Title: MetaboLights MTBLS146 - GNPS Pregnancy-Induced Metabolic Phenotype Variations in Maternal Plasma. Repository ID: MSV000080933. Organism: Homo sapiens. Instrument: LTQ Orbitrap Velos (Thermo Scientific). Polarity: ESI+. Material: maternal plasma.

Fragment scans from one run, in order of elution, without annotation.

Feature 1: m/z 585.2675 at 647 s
569.6119 5
568.9872 38
568.2754 100
566.7524 4
550.3994 13
524.4119 4
456.4142 4
449.4666 4
298.6907 13
281.9797 4

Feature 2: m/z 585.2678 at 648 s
568.8826 56
568.1422 100
566.6010 6
550.3324 14
524.3535 5
462.3998 5
449.3936 5
301.3506 10
298.6918 27
281.9910 5

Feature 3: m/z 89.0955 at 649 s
76.9849 12
74.9583 11
73.0465 2
57.0346 100

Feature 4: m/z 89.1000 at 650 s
77.0680 7
75.0443 16
72.0797 29
62.0779 18
60.0567 5
59.0061 100

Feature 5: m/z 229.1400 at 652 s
211.1091 100
201.1825 9
197.0586 13
193.0695 12
187.1371 12
186.0932 4
173.2007 6
147.0484 46
141.1303 4
129.0571 35

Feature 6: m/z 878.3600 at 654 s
864.5223 100
860.6829 21
859.7009 24
851.9572 23
847.8022 24
846.7682 36
842.1872 28
836.1408 32
823.6301 23
763.2297 31

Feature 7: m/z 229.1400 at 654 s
212.2166 6
211.1229 100
201.1499 6
197.0741 13
193.1591 9
187.1281 15
147.0310 45
141.1049 3
129.0556 36
88.0462 6

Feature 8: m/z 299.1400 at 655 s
284.1671 26
282.1667 18
281.2215 10
271.1945 100
257.1742 16
255.2155 14
254.1786 15
240.1545 18
239.1581 15
226.1555 10

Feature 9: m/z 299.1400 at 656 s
284.2154 26
282.2306 17
281.2327 11
271.2378 100
257.2218 17
255.2330 16
254.2090 15
240.1948 19
239.1691 16
226.1798 12

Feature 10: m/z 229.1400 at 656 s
211.1638 100
201.1948 6
197.1418 9
193.1745 10
187.1592 17
169.1971 6
147.0921 47
141.1722 5
129.0726 31
111.1186 9

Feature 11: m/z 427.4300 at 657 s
413.3783 7
410.2785 8
409.3063 13
399.2606 3
395.9989 3
395.3762 100
357.4009 4
339.3873 43
299.2498 3
253.2339 2

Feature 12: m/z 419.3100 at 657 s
402.3008 15
401.3412 45
391.3173 26
376.3448 8
375.3385 8
374.4207 7
293.2640 43
275.1918 100
149.0447 22
127.1640 40

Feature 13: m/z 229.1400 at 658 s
211.1447 100
201.1049 5
197.1529 12
193.0889 11
187.1671 18
186.1790 5
169.0900 7
147.0367 50
129.1197 33
111.0403 7

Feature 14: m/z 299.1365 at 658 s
284.2324 28
282.2244 17
281.2558 13
271.2198 100
257.2193 17
255.2429 17
254.2203 15
240.1985 22
239.1841 17
226.1754 11

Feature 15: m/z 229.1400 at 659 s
212.1848 5
211.1252 100
201.0072 8
197.2086 11
193.1970 11
187.1132 14
169.1914 6
147.0744 39
129.0517 35
111.0063 8

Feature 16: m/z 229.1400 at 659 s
212.1389 7
211.1350 100
201.0860 7
197.1237 11
193.1208 14
187.1106 14
169.1237 6
147.0658 36
129.0661 29
111.0537 7

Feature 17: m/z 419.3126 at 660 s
402.2383 14
401.3351 39
391.2706 27
375.2416 6
374.2344 7
356.4126 15
293.2159 34
275.1554 100
149.0415 20
127.1350 39

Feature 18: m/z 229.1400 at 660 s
212.1989 6
211.1390 100
201.1013 7
197.1113 12
193.0461 12
187.0993 13
147.0690 46
129.0902 31
111.1383 7
83.1181 5

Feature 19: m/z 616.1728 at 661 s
601.3057 17
598.3152 29
571.4036 2
570.3528 3
558.7767 6
557.8983 86
557.0916 100
543.9934 45
540.0622 2
498.9877 3

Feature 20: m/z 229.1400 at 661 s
212.1319 5
211.1221 100
201.1654 5
196.9697 10
193.1481 14
187.1490 16
183.1981 5
147.0487 48
129.0734 33
111.0403 7

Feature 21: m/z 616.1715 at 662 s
601.2841 12
598.3138 25
570.2637 2
558.7034 4
557.7277 100
557.0486 56
556.4170 11
543.8573 32
543.0503 7
498.7320 2

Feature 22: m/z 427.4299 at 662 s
413.4120 7
410.3342 3
409.3180 7
396.0640 2
395.3920 100
357.4110 4

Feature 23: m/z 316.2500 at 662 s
299.2063 2
298.2775 5
288.2387 3
257.8661 3
257.2241 100
155.1856 18

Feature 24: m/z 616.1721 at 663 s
601.2509 12
598.3274 23
558.6694 5
557.8537 80
557.1174 100
544.6019 3
543.4799 33

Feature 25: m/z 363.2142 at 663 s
345.3381 62
327.3230 100
315.3445 9
309.2953 63
297.2917 22
291.3065 18
281.2923 17
269.2766 15
267.2868 28
121.1227 11

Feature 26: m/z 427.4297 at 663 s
413.4415 7
410.4333 2
409.3599 5
396.0966 2
395.3918 100

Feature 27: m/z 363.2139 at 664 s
345.3083 54
327.3159 100
309.2790 57
297.2732 21
291.2442 16
281.2623 14
279.2403 8
269.2630 13
267.2283 26
121.1033 10

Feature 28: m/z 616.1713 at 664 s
601.2203 12
598.2650 23
570.2428 2
558.6540 4
557.9288 47
557.2608 100
556.4160 11
544.6464 3
543.5875 26
542.8536 4

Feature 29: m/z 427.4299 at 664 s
413.4865 7
409.3902 6
395.3961 100

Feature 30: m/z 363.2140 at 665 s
345.2606 61
327.3342 100
309.2822 57
297.2652 21
291.2852 17
281.2645 16
269.2921 16
267.2315 26
251.2369 9
121.0937 9

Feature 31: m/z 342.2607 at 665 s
324.3716 5
310.3515 5
283.2621 100
181.1488 27
163.1862 18
157.0692 2

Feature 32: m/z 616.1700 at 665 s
601.3439 11
598.3252 23
570.3379 2
558.7643 4
557.9990 43
557.3418 100
556.4988 12
544.7718 3
543.6676 28
542.8088 3

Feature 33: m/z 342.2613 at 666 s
324.3539 3
310.3568 5
283.3343 100
199.2129 2
181.2024 22
163.1863 14
144.1566 3

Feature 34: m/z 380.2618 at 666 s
336.2876 2
280.2404 26
279.2704 20
210.0781 100
209.1123 19
181.0672 10
167.0546 22
153.0550 5
139.0371 8
121.0445 3

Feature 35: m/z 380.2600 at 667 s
380.2581 5
336.3366 3
280.2228 23
279.2404 16
210.0779 100
209.1063 22
181.0678 10
167.0481 18
153.0535 5
139.0064 7

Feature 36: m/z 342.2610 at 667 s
324.2279 5
310.3644 4
283.2465 100
199.2071 2
181.1605 22
163.1389 11

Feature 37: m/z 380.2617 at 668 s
336.3083 2
280.2493 20
279.2715 15
210.0834 100
209.1277 20
181.0791 10
167.0473 17
153.0623 5
139.0047 7
121.0543 2

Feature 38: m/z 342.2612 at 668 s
324.3554 4
310.3410 6
283.2493 100
181.1554 22
163.1490 13
144.1301 3

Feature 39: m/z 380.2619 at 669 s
336.3365 2
280.2291 21
279.2052 15
210.0598 100
209.1134 23
181.0441 10
167.0253 17
153.0034 5
139.0072 7
135.0255 2

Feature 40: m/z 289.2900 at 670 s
107.1028 12
106.1467 100
102.1139 3
88.1152 26

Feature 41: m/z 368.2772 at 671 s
309.2956 17
207.1768 44
189.1471 100
165.1633 8
163.1363 7
157.0028 11
147.1366 12
133.1228 15
123.1345 11
119.0963 7

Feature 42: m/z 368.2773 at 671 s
309.3297 25
207.1454 50
189.1400 100
165.1535 12
163.1619 8
161.1408 8
157.0488 13
147.0746 12
133.1018 15
123.1512 10

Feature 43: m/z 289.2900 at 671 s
271.3393 69
107.1033 8
106.1252 100
89.1192 4

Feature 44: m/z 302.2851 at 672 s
285.2396 77
246.2748 18
228.2584 9
202.1441 38
201.1665 100
183.1507 21
173.1380 12
132.1236 41
131.1349 5
104.1141 13

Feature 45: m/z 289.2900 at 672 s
272.0059 25
257.2635 4
246.1712 4
228.1966 3
202.2594 16
201.1526 7
118.1508 5
107.1443 100
104.1296 5
103.1406 21

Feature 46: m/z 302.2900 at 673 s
285.2529 53
246.2646 18
228.2374 8
202.1676 36
201.1655 100
183.1643 19
173.1337 11
132.1424 40
131.1223 5
104.1088 14

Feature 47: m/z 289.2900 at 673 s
280.1692 29
261.2129 74
257.1222 99
232.2653 77
225.1353 73
218.2025 40
211.1944 29
201.2426 100
184.1929 64
90.1244 74

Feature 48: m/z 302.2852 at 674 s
285.2509 30
246.2318 19
228.2411 9
202.1410 40
201.1618 100
183.1322 21
173.1281 13
132.0820 52
131.1059 10
104.0869 17

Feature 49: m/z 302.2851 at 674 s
285.2718 20
246.2625 20
202.1484 46
201.1436 100
183.1485 23
173.1175 12
158.1675 10
132.0953 73
131.1156 18
104.0914 24

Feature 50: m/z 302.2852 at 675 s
285.2325 18
246.2514 17
202.1144 42
201.1546 100
183.1457 19
158.1570 14
132.1013 87
131.0978 22
104.0571 28
103.0859 13

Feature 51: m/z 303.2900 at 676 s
246.2926 13
202.1768 48
201.1990 73
183.1694 16
176.1466 13
173.1621 9
158.1874 16
133.0989 13
132.1343 100
104.1441 37

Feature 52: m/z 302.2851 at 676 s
285.2402 14
246.2864 20
202.1090 46
201.1273 100
183.1364 20
173.1570 14
158.1278 17
132.0978 96
131.0895 26
104.0779 33

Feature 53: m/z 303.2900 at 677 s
202.1464 50
201.1562 65
183.1709 14
176.1750 12
158.1582 15
133.0800 14
132.1111 100
131.1215 26
104.1196 35
103.1253 14

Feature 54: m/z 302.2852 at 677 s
285.2846 17
202.1747 42
201.1584 100
183.1626 21
173.1273 14
158.1677 14
132.1325 94
131.1185 22
104.1151 32
103.1026 13

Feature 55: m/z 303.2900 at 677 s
202.1492 51
201.1534 65
183.1170 13
176.1381 11
158.1432 15
133.1148 16
132.1082 100
131.1210 24
104.0963 33
103.1178 12

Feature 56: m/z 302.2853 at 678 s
285.2715 19
246.2692 21
202.1313 47
201.1269 100
183.1145 19
173.1310 14
158.1150 14
132.0909 95
131.1053 25
104.0875 33

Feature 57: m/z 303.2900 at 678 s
246.2744 12
202.1673 53
201.2012 73
183.1741 17
176.1691 11
158.1862 16
133.1190 12
132.1388 100
131.1549 26
103.1362 14

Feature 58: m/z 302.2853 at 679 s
285.2649 17
246.2857 18
202.1335 44
201.1361 100
183.1345 20
158.1412 14
132.0926 87
131.0833 22
104.0852 32
103.1073 13

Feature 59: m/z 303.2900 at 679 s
246.2365 11
202.1524 50
201.1866 69
183.1836 15
176.1724 12
158.1623 17
133.1239 12
132.1452 100
131.1526 25
104.1301 35

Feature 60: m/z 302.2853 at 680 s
285.2387 13
246.2780 16
202.1267 42
201.1389 100
183.1308 21
173.1495 12
158.1412 12
132.1048 93
131.0934 25
104.1020 27

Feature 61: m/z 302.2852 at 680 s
285.2495 12
246.2740 19
202.1446 50
201.1602 97
183.1497 22
158.1417 15
132.1083 100
131.0985 26
104.0840 30
103.0894 13

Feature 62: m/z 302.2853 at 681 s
246.2500 16
202.1227 43
201.1482 92
183.1305 17
173.1218 13
158.1496 15
132.0697 100
131.0999 25
104.1060 34
103.1096 15

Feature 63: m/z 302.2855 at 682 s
202.1846 43
201.1647 85
183.2142 19
176.2049 13
173.1832 12
158.1755 18
132.1257 100
131.1550 28
104.1159 35
103.1158 15

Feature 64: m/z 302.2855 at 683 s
246.1959 13
202.1125 38
201.1348 79
183.0954 15
176.1401 13
158.1294 16
132.0702 100
131.0952 25
104.0813 32
103.0686 16

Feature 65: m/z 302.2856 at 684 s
284.3339 16
246.2951 15
202.1408 35
201.1362 83
183.1501 15
158.1382 15
132.1092 100
131.0891 27
104.0948 32
103.0824 14

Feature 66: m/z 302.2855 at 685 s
246.2398 16
202.1572 47
201.1739 100
183.1284 21
176.1229 13
158.1439 17
132.1040 98
131.1047 25
104.0896 32
103.0979 14

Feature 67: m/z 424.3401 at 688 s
365.3827 29
283.3285 26
269.1954 26
263.2552 54
245.2499 100
189.1354 32
179.1774 27
175.1563 31
161.1634 29
147.1339 21

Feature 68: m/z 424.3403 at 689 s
365.3882 54
269.2513 24
263.3156 79
245.2978 100
189.1643 32
179.1506 27
175.1774 33
165.2052 24
161.1578 35
147.1286 24

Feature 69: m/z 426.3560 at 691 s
367.3552 100
311.2861 31
297.2965 33
283.2612 39
269.2580 30
265.3147 53
255.2356 29
241.1986 17
227.1582 12
157.0839 13

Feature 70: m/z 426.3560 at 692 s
367.3928 100
325.3805 10
311.3503 27
297.3375 33
283.3214 36
269.2872 28
255.2536 22
241.2544 15
227.2430 9
157.1106 10

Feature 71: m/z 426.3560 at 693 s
367.3293 100
311.3118 31
297.2981 32
283.2627 36
269.2230 28
265.3261 53
255.1596 24
247.2992 33
241.1906 14
157.0445 12

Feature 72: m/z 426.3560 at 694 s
367.3029 100
311.2686 30
297.2285 28
283.2593 40
269.2055 29
265.3032 54
255.2092 25
247.2613 32
241.1648 14
157.0558 12

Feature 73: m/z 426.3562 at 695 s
367.3533 100
358.4393 11
311.3192 24
297.2715 29
283.2744 33
269.2208 26
265.3315 48
255.2148 21
241.1947 13
157.0669 11

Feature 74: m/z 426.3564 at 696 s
367.4160 100
325.3505 9
311.3362 26
297.3214 33
283.3119 34
269.2545 29
265.3272 51
255.2602 23
241.2039 15
157.1136 12

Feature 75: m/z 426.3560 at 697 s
367.3555 100
358.4345 19
311.2641 27
297.2872 30
283.2689 37
269.2550 30
265.2927 52
255.2412 24
241.1788 15
157.0688 12

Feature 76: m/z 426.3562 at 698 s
367.2996 100
358.4155 24
311.2816 28
297.2987 33
283.2758 37
269.2207 26
265.2947 49
255.1947 22
247.2520 32
241.1767 16

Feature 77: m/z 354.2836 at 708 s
337.2916 24
336.3647 3
175.1250 89
103.1047 100

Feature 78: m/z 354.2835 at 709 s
337.3048 22
175.0798 87
103.1129 100

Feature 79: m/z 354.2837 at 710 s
337.3633 25
336.6602 5
175.1103 100
103.0942 100

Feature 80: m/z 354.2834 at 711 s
337.3690 29
175.1385 90
103.1297 100

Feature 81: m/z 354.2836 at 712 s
337.1913 27
175.1112 92
103.1060 100

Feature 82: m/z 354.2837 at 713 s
337.2168 29
322.2084 2
309.3442 2
175.1301 98
103.1257 100

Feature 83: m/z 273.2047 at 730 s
243.2098 6
241.1957 17
230.2657 8
229.2206 8
228.1894 10
227.1428 9
215.1477 7
161.0707 100
143.0708 80
129.0664 6

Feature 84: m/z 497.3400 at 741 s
479.4473 100
478.5309 94
185.1982 5

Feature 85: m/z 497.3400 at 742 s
479.5775 49
478.7248 100
185.1923 3

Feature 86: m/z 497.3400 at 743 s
479.3873 26
478.6574 100
185.0986 3

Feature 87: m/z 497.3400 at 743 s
480.0482 5
479.4104 100
185.1209 9
184.1280 88

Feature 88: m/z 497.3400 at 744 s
479.9688 5
479.3396 100
185.0574 8
184.0851 100

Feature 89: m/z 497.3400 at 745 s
480.0763 4
479.4005 100
185.1002 8
184.0981 89

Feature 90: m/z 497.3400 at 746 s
479.5856 54
478.6795 100
185.1121 3

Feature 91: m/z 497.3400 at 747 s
479.3279 26
478.5717 100
185.0491 2
184.0992 26

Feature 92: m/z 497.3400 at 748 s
480.0143 5
479.3293 97
258.1816 2
185.0276 8
184.0795 100

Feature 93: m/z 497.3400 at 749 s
479.3708 31
478.5734 100
185.0819 2
184.0933 22

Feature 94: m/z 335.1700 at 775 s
331.2057 100
329.1946 23
285.2006 18
283.1761 19
279.1791 8
251.1363 10
237.1008 67
225.0915 11
223.0453 12
169.0194 11

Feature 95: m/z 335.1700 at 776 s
331.2521 100
329.2147 27
285.2180 16
283.2004 20
279.1804 9
251.1157 10
237.1299 70
225.0804 13
223.0797 13
169.0066 11

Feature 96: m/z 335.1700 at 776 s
331.2648 100
329.2574 23
285.2319 16
283.2124 17
281.2001 8
251.1706 11
237.1126 69
225.1343 11
223.1051 11
169.0215 10

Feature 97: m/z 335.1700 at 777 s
331.2474 100
329.2484 28
285.1897 17
283.2079 20
279.2105 9
251.1218 10
237.1161 69
225.0932 12
223.0883 12
169.0249 10

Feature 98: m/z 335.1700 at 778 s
331.2138 100
329.2469 23
285.2016 17
283.1911 19
281.2021 8
251.1359 10
237.1032 64
225.0441 11
223.0630 11
169.0170 10

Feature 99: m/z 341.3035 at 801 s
323.3832 28
309.3371 64
277.2729 30
267.3257 100
249.3073 38
187.1108 22
151.1677 29
137.1477 48
111.1476 61
109.1228 93

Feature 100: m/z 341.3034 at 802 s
323.3127 21
309.3406 60
277.3103 22
215.2423 25
201.1234 26
187.1256 22
137.1546 65
123.1465 88
111.1493 68
109.1382 100

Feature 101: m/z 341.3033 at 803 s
323.3560 30
309.3193 78
277.3077 33
215.2073 24
187.1071 24
173.1858 19
165.1671 24
137.1655 75
123.1285 100
111.1405 74

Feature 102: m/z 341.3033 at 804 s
285.3202 100
267.3102 31
215.1590 6
201.1111 5
187.0753 4
151.1568 6
137.1510 14
123.1321 21
111.1471 15
109.1227 22

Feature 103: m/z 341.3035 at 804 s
323.3418 28
309.3191 70
277.3320 24
249.2959 57
215.2301 24
201.1790 25
151.1674 38
137.1708 68
123.1529 100
109.1290 99

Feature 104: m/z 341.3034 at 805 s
323.2964 8
309.3609 15
285.3547 100
267.3212 28
249.2963 11
215.1747 5
187.1654 6
151.1588 7
123.1576 22
111.1340 14

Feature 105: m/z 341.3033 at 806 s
323.3367 30
309.3527 72
277.2615 26
215.2022 27
187.0949 23
173.1211 26
151.1320 31
137.1662 61
123.1573 90
109.1495 100

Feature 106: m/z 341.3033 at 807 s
323.3575 6
309.2909 20
285.3214 100
267.3187 25
249.2894 11
187.0489 7
137.1192 12
123.1405 19
111.1221 15
109.1134 21

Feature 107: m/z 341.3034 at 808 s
309.3387 100
277.3417 38
229.2805 22
215.1742 33
201.1142 32
193.1778 20
187.0947 38
173.0476 24
165.1929 27
151.1812 40

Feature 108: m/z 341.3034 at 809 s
323.3637 8
309.2982 21
285.3498 100
277.3261 8
267.2920 25
249.2894 10
137.1357 13
123.1509 19
111.1357 14
109.1278 24

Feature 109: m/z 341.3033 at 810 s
323.3421 9
309.3378 20
285.3470 100
277.2568 8
267.3076 26
249.2901 10
137.1197 12
123.1160 20
111.1330 13
109.1105 22

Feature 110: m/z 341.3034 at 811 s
323.3868 32
309.3346 100
277.3185 43
249.3000 45
215.1758 25
201.1390 29
187.0893 25
137.1667 56
111.1470 63
109.1499 95

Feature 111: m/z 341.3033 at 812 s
323.3892 42
295.3158 18
277.3281 57
229.1965 22
215.1833 30
201.1212 25
187.2098 28
173.0672 20
137.1643 65
123.1603 100

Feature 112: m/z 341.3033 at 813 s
323.3314 34
309.3501 100
277.2805 36
249.2909 30
201.1776 19
187.0887 21
151.1628 17
137.1426 44
123.1607 65
109.1441 78

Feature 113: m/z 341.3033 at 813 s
323.3625 9
309.3454 30
285.3564 100
277.2972 11
267.3213 27
249.3105 10
187.1415 7
151.1618 7
137.1505 16
109.1492 23

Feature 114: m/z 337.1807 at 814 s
334.2296 18
333.2220 100
332.2141 16
331.2347 92
329.2021 12
265.1345 17
251.1258 33
239.0974 25
237.0925 71
168.9945 15

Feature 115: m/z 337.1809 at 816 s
334.2540 17
333.2510 100
332.2486 19
331.2539 95
283.1950 14
265.1620 18
251.1424 36
239.1185 28
237.1052 84
169.0052 16

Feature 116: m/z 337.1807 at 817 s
334.2743 16
333.2732 98
332.2727 18
331.2269 100
283.2301 14
265.1837 18
251.1674 36
239.1391 30
237.1309 83
169.0371 16

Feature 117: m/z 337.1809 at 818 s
334.2698 16
333.2499 100
332.2621 15
331.2722 92
283.2343 16
265.1607 18
251.1549 36
239.1470 29
237.1284 77
169.0431 17

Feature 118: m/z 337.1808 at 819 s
334.2596 15
333.2667 100
332.2791 15
331.2665 91
285.2264 14
265.1631 18
251.1556 33
239.1210 25
237.1480 77
168.9878 14
